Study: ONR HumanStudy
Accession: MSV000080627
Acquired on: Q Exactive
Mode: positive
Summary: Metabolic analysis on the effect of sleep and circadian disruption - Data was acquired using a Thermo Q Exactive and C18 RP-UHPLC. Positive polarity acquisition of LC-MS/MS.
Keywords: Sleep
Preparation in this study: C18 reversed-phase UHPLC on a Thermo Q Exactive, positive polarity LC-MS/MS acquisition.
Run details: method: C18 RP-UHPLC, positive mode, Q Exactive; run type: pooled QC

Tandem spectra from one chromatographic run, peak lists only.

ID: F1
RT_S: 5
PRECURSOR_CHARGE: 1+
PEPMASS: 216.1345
Peak: 70.0664 / 6
Peak: 80.9490 / 7
Peak: 86.0611 / 5
Peak: 130.9666 / 7
Peak: 132.9647 / 6
Peak: 134.0713 / 6
Peak: 148.9769 / 10
Peak: 150.9753 / 16
Peak: 159.0665 / 5
Peak: 162.9932 / 6
Peak: 167.0065 / 11
Peak: 173.9915 / 5
Peak: 175.0978 / 10
Peak: 176.0923 / 5
Peak: 192.0195 / 7
Peak: 193.0036 / 100
Peak: 194.0184 / 42
Peak: 195.0016 / 55

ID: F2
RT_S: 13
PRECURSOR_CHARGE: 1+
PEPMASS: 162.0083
Peak: 54.0346 / 3
Peak: 62.9299 / 2
Peak: 62.9820 / 12
Peak: 64.9275 / 10
Peak: 79.9564 / 3
Peak: 80.9478 / 3
Peak: 82.0533 / 3
Peak: 120.9834 / 5
Peak: 121.9662 / 5
Peak: 122.0712 / 3
Peak: 122.9977 / 6
Peak: 123.9645 / 27
Peak: 137.9801 / 44
Peak: 138.9928 / 100
Peak: 139.9780 / 3
Peak: 139.9897 / 20
Peak: 140.9910 / 28
Peak: 162.0088 / 10

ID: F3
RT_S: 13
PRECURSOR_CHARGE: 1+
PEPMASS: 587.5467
Peak: 54.0754 / 4
Peak: 57.0706 / 8
Peak: 67.9606 / 4
Peak: 73.0290 / 5
Peak: 87.0449 / 9
Peak: 89.0604 / 11
Peak: 90.9771 / 7
Peak: 104.9898 / 5
Peak: 263.1310 / 6
Peak: 473.0345 / 6
Peak: 587.5503 / 100

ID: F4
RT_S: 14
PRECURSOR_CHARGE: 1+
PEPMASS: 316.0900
Peak: 80.9485 / 5
Peak: 148.9772 / 25
Peak: 150.9772 / 5
Peak: 208.9837 / 8
Peak: 222.9963 / 7
Peak: 228.9128 / 7
Peak: 230.9115 / 5
Peak: 251.9104 / 5
Peak: 269.9173 / 10
Peak: 270.9210 / 5
Peak: 275.0677 / 20
Peak: 277.0608 / 14
Peak: 292.9553 / 10
Peak: 293.0733 / 100
Peak: 294.0751 / 20
Peak: 294.9488 / 9
Peak: 295.0708 / 44
Peak: 316.0893 / 28

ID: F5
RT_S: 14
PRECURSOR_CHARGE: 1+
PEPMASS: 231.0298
Peak: 96.9228 / 12
Peak: 121.9669 / 4
Peak: 138.9946 / 9
Peak: 148.9771 / 100
Peak: 150.9753 / 30
Peak: 171.9930 / 90
Peak: 172.9985 / 9
Peak: 173.9913 / 29
Peak: 174.1296 / 7
Peak: 184.9798 / 37
Peak: 191.0278 / 25
Peak: 193.0063 / 11
Peak: 207.0043 / 42
Peak: 207.0215 / 14
Peak: 208.0364 / 10
Peak: 209.0203 / 18
Peak: 209.0361 / 6
Peak: 212.1317 / 12

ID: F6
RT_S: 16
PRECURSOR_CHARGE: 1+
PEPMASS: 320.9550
Peak: 57.0706 / 4
Peak: 62.9823 / 3
Peak: 71.0863 / 3
Peak: 85.1018 / 3
Peak: 89.0598 / 18
Peak: 118.9733 / 10
Peak: 133.0876 / 4
Peak: 151.0989 / 10
Peak: 155.1448 / 3
Peak: 184.9798 / 100
Peak: 185.9852 / 4
Peak: 204.8954 / 10
Peak: 252.9709 / 10
Peak: 255.0599 / 5
Peak: 296.9515 / 9
Peak: 298.9444 / 23
Peak: 305.2143 / 3
Peak: 305.2719 / 3

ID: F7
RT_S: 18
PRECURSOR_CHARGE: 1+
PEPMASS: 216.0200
Peak: 80.9479 / 4
Peak: 148.9770 / 6
Peak: 150.9751 / 3
Peak: 160.9769 / 4
Peak: 162.9925 / 7
Peak: 164.9908 / 3
Peak: 193.0036 / 100
Peak: 194.0067 / 7
Peak: 195.0015 / 32
Peak: 216.0192 / 15

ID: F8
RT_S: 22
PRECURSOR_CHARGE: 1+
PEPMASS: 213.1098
Peak: 64.0161 / 21
Peak: 89.0597 / 23
Peak: 127.9532 / 24
Peak: 129.0478 / 11
Peak: 129.9514 / 15
Peak: 130.9665 / 19
Peak: 133.0877 / 10
Peak: 145.0447 / 16
Peak: 148.9291 / 19
Peak: 148.9770 / 38
Peak: 149.9404 / 13
Peak: 150.9772 / 9
Peak: 162.9926 / 100
Peak: 164.9910 / 42
Peak: 171.9428 / 14
Peak: 191.0239 / 85
Peak: 195.1260 / 10
Peak: 213.1102 / 69

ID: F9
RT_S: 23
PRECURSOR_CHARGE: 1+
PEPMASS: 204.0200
Peak: 62.9821 / 12
Peak: 85.0284 / 15
Peak: 103.9566 / 8
Peak: 113.9637 / 20
Peak: 121.0286 / 15
Peak: 121.9662 / 82
Peak: 123.9644 / 21
Peak: 131.9743 / 9
Peak: 135.0818 / 8
Peak: 139.9784 / 8
Peak: 144.9821 / 28
Peak: 146.0600 / 9
Peak: 146.9804 / 13
Peak: 149.0597 / 100
Peak: 162.9967 / 24
Peak: 181.0033 / 57
Peak: 183.0015 / 15
Peak: 188.0705 / 17

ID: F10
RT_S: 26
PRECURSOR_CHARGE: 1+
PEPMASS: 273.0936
Peak: 57.0705 / 2
Peak: 62.9826 / 4
Peak: 80.9486 / 4
Peak: 86.0609 / 1
Peak: 107.9672 / 1
Peak: 118.9716 / 11
Peak: 150.1026 / 7
Peak: 193.0060 / 5
Peak: 216.0219 / 1
Peak: 227.8927 / 3
Peak: 228.8879 / 3
Peak: 228.9092 / 58
Peak: 233.9176 / 1
Peak: 251.9249 / 36
Peak: 273.0939 / 100

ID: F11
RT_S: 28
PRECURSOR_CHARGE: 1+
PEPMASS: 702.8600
Peak: 85.1016 / 2
Peak: 89.0605 / 8
Peak: 90.9766 / 94
Peak: 133.0875 / 2
Peak: 158.9640 / 87
Peak: 226.9311 / 6
Peak: 226.9513 / 100
Peak: 227.9572 / 3
Peak: 283.2666 / 9
Peak: 294.9377 / 18
Peak: 362.9331 / 7

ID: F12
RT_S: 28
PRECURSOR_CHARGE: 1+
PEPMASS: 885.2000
Peak: 51.8939 / 5
Peak: 64.0964 / 6
Peak: 69.0449 / 100
Peak: 90.9771 / 8
Peak: 91.0709 / 6
Peak: 221.9803 / 6
Peak: 249.7489 / 6
Peak: 485.3027 / 71
Peak: 486.3133 / 12

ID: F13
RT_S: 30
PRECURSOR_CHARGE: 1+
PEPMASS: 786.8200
Peak: 86.0972 / 7
Peak: 90.9768 / 8
Peak: 106.9518 / 4
Peak: 125.0015 / 4
Peak: 158.9637 / 8
Peak: 174.9405 / 4
Peak: 184.0734 / 100
Peak: 226.9508 / 10
Peak: 242.9251 / 10

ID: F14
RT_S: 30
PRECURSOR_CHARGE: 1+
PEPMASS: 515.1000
Peak: 90.9766 / 100
Peak: 96.9227 / 3
Peak: 106.9505 / 85
Peak: 107.9667 / 67
Peak: 108.9493 / 4
Peak: 158.9640 / 80
Peak: 174.9379 / 65
Peak: 175.9563 / 9
Peak: 176.0679 / 13
Peak: 226.9513 / 50
Peak: 242.9247 / 57
Peak: 243.9449 / 13
Peak: 244.9269 / 3
Peak: 256.7304 / 3
Peak: 294.9425 / 5
Peak: 441.8719 / 3
Peak: 485.3017 / 26
Peak: 486.3161 / 5

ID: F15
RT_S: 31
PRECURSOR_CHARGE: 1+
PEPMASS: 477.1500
Peak: 73.0476 / 24
Peak: 80.9479 / 68
Peak: 81.0192 / 19
Peak: 89.0603 / 18
Peak: 90.9774 / 51
Peak: 91.0574 / 100
Peak: 118.9724 / 15
Peak: 158.9657 / 19
Peak: 167.0555 / 48
Peak: 181.0731 / 20
Peak: 216.9253 / 34
Peak: 225.0454 / 17
Peak: 237.0794 / 79
Peak: 238.0853 / 19
Peak: 250.1811 / 20
Peak: 359.0285 / 94
Peak: 360.0289 / 34
Peak: 429.0958 / 19

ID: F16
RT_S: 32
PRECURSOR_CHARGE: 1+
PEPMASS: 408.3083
Peak: 81.0185 / 100
Peak: 94.0263 / 35
Peak: 96.9226 / 5
Peak: 108.0421 / 8
Peak: 118.9727 / 5
Peak: 122.0578 / 7
Peak: 136.0736 / 10
Peak: 150.0889 / 12
Peak: 164.1045 / 15
Peak: 178.1204 / 12
Peak: 192.1357 / 8
Peak: 206.1514 / 13
Peak: 221.1747 / 16
Peak: 236.1620 / 13
Peak: 248.1659 / 6
Peak: 250.1772 / 59
Peak: 251.1806 / 12
Peak: 266.1720 / 14

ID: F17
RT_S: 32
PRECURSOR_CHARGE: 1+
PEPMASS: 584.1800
Peak: 89.0603 / 5
Peak: 90.9765 / 12
Peak: 91.0573 / 16
Peak: 107.9668 / 9
Peak: 149.0469 / 5
Peak: 158.9639 / 11
Peak: 167.0559 / 11
Peak: 223.0671 / 6
Peak: 226.9547 / 7
Peak: 237.0571 / 5
Peak: 237.0790 / 100
Peak: 238.0801 / 22
Peak: 281.0552 / 6
Peak: 299.0608 / 59
Peak: 300.0605 / 15
Peak: 301.0640 / 7
Peak: 355.0700 / 20
Peak: 356.0762 / 6

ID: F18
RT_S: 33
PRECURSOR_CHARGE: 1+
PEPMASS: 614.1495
Peak: 73.0470 / 37
Peak: 80.9484 / 9
Peak: 89.0604 / 16
Peak: 90.9773 / 10
Peak: 91.0572 / 100
Peak: 158.9655 / 10
Peak: 167.0559 / 37
Peak: 223.0644 / 36
Peak: 225.0456 / 21
Peak: 285.0114 / 9
Peak: 299.0612 / 42
Peak: 343.2265 / 17
Peak: 344.9821 / 20
Peak: 356.0750 / 9
Peak: 359.0349 / 19
Peak: 360.0315 / 8
Peak: 415.0415 / 10
Peak: 419.0004 / 8

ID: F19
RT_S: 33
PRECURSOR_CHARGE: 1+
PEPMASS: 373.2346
Peak: 62.9824 / 5
Peak: 73.0294 / 4
Peak: 83.0858 / 4
Peak: 90.9766 / 100
Peak: 91.0581 / 18
Peak: 112.8965 / 4
Peak: 158.9649 / 14
Peak: 169.9857 / 32
Peak: 170.9655 / 8
Peak: 283.2662 / 7
Peak: 287.0110 / 7
Peak: 327.2264 / 64
Peak: 328.2347 / 18
Peak: 329.2472 / 6
Peak: 373.2377 / 8

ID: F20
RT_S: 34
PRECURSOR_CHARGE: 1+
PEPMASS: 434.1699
Peak: 163.0603 / 5
Peak: 181.0710 / 12
Peak: 237.0790 / 100
Peak: 238.0795 / 22
Peak: 239.0806 / 8
Peak: 385.1176 / 3

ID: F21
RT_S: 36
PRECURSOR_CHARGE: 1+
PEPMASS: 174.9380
Peak: 62.9825 / 2
Peak: 64.9280 / 4
Peak: 82.0526 / 15
Peak: 86.0971 / 3
Peak: 90.9775 / 5
Peak: 94.0534 / 4
Peak: 95.0604 / 6
Peak: 107.9668 / 26
Peak: 108.0689 / 2
Peak: 134.0714 / 26
Peak: 135.0047 / 6
Peak: 135.0791 / 37
Peak: 150.9753 / 100
Peak: 151.9792 / 8
Peak: 161.0833 / 3

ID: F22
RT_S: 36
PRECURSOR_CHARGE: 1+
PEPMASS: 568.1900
Peak: 73.0470 / 37
Peak: 91.0573 / 65
Peak: 149.0448 / 12
Peak: 167.0553 / 30
Peak: 223.0635 / 40
Peak: 225.0426 / 20
Peak: 237.0790 / 97
Peak: 238.0798 / 20
Peak: 281.0501 / 10
Peak: 285.0086 / 34
Peak: 299.0606 / 100
Peak: 300.0612 / 28
Peak: 301.0583 / 13
Peak: 355.0696 / 59
Peak: 356.0701 / 23
Peak: 357.0682 / 10
Peak: 359.0284 / 10
Peak: 371.1010 / 23

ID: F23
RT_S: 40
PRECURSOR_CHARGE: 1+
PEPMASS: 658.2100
Peak: 73.0476 / 5
Peak: 91.0574 / 17
Peak: 167.0578 / 4
Peak: 223.0673 / 6
Peak: 225.0455 / 2
Peak: 237.0458 / 4
Peak: 237.0574 / 4
Peak: 237.0790 / 100
Peak: 238.0799 / 16
Peak: 239.0798 / 5
Peak: 285.0135 / 7
Peak: 299.0604 / 16
Peak: 300.0666 / 6
Peak: 355.0698 / 27
Peak: 356.0714 / 12
Peak: 357.0728 / 4
Peak: 359.0352 / 5
Peak: 429.0970 / 4

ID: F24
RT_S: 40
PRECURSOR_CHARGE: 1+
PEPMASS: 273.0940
Peak: 62.9825 / 2
Peak: 80.9479 / 8
Peak: 90.9773 / 2
Peak: 96.9221 / 1
Peak: 107.9679 / 1
Peak: 118.9714 / 8
Peak: 150.1044 / 7
Peak: 165.0104 / 2
Peak: 174.0109 / 2
Peak: 193.0057 / 6
Peak: 216.0220 / 2
Peak: 227.8913 / 2
Peak: 228.9094 / 31
Peak: 233.0785 / 2
Peak: 250.9608 / 2
Peak: 251.9251 / 22
Peak: 260.8731 / 1
Peak: 273.0937 / 100

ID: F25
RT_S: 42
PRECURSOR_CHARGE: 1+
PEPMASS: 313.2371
Peak: 80.9479 / 25
Peak: 84.9597 / 34
Peak: 148.0869 / 25
Peak: 174.8999 / 23
Peak: 189.1163 / 24
Peak: 191.8806 / 27
Peak: 192.9137 / 36
Peak: 209.8912 / 39
Peak: 230.1393 / 22
Peak: 235.8701 / 100
Peak: 248.9005 / 43
Peak: 263.8649 / 80
Peak: 266.9098 / 22
Peak: 267.8957 / 61
Peak: 268.0963 / 43
Peak: 286.1067 / 22
Peak: 290.9119 / 49
Peak: 313.2359 / 65

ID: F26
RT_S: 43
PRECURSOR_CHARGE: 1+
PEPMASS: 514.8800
Peak: 80.9479 / 23
Peak: 82.9456 / 10
Peak: 89.0602 / 6
Peak: 90.9765 / 100
Peak: 96.9227 / 11
Peak: 106.9511 / 2
Peak: 158.9639 / 13
Peak: 176.0672 / 2
Peak: 234.9140 / 6
Peak: 236.9107 / 8
Peak: 264.8759 / 3
Peak: 336.8110 / 2

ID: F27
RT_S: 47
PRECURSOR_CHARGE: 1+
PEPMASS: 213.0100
Peak: 88.9683 / 10
Peak: 90.9030 / 7
Peak: 90.9475 / 8
Peak: 105.9346 / 16
Peak: 113.9636 / 14
Peak: 121.9579 / 8
Peak: 123.9456 / 13
Peak: 128.9507 / 100
Peak: 130.9581 / 13
Peak: 131.9298 / 36
Peak: 146.9613 / 69
Peak: 148.9679 / 30
Peak: 149.9403 / 87
Peak: 149.9600 / 26
Peak: 150.9656 / 10
Peak: 167.9714 / 14
Peak: 172.9563 / 10
Peak: 172.9769 / 17

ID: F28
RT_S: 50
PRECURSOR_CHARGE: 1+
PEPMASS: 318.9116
Peak: 84.9597 / 62
Peak: 212.9044 / 37
Peak: 214.8938 / 19
Peak: 228.9084 / 17
Peak: 230.9151 / 22
Peak: 235.8702 / 24
Peak: 244.8634 / 17
Peak: 253.8799 / 39
Peak: 254.8442 / 23
Peak: 255.8839 / 33
Peak: 256.8938 / 42
Peak: 267.8958 / 100
Peak: 272.8539 / 49
Peak: 274.8530 / 23
Peak: 274.9091 / 40
Peak: 278.8969 / 18
Peak: 294.8826 / 17
Peak: 295.8905 / 56

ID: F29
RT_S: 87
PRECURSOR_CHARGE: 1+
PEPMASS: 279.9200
Peak: 55.9352 / 14
Peak: 57.0707 / 15
Peak: 84.9597 / 25
Peak: 149.0232 / 100
Peak: 150.0285 / 16
Peak: 200.9217 / 15
Peak: 201.9243 / 7
Peak: 213.9254 / 20
Peak: 214.9232 / 26
Peak: 215.9199 / 23
Peak: 228.9147 / 7
Peak: 229.9318 / 15
Peak: 234.9545 / 8
Peak: 237.9108 / 7
Peak: 239.9233 / 7
Peak: 253.8830 / 7
Peak: 256.9126 / 14
Peak: 263.9075 / 12

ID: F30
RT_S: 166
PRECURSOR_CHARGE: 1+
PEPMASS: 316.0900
Peak: 84.9601 / 4
Peak: 91.0693 / 4
Peak: 117.8614 / 4
Peak: 148.9790 / 25
Peak: 232.9294 / 4
Peak: 248.9029 / 5
Peak: 252.8983 / 8
Peak: 253.8825 / 4
Peak: 270.9085 / 9
Peak: 275.0664 / 5
Peak: 279.1708 / 5
Peak: 293.0733 / 100
Peak: 293.8657 / 16
Peak: 293.8966 / 4
Peak: 294.0807 / 20
Peak: 294.8720 / 7
Peak: 295.0721 / 50
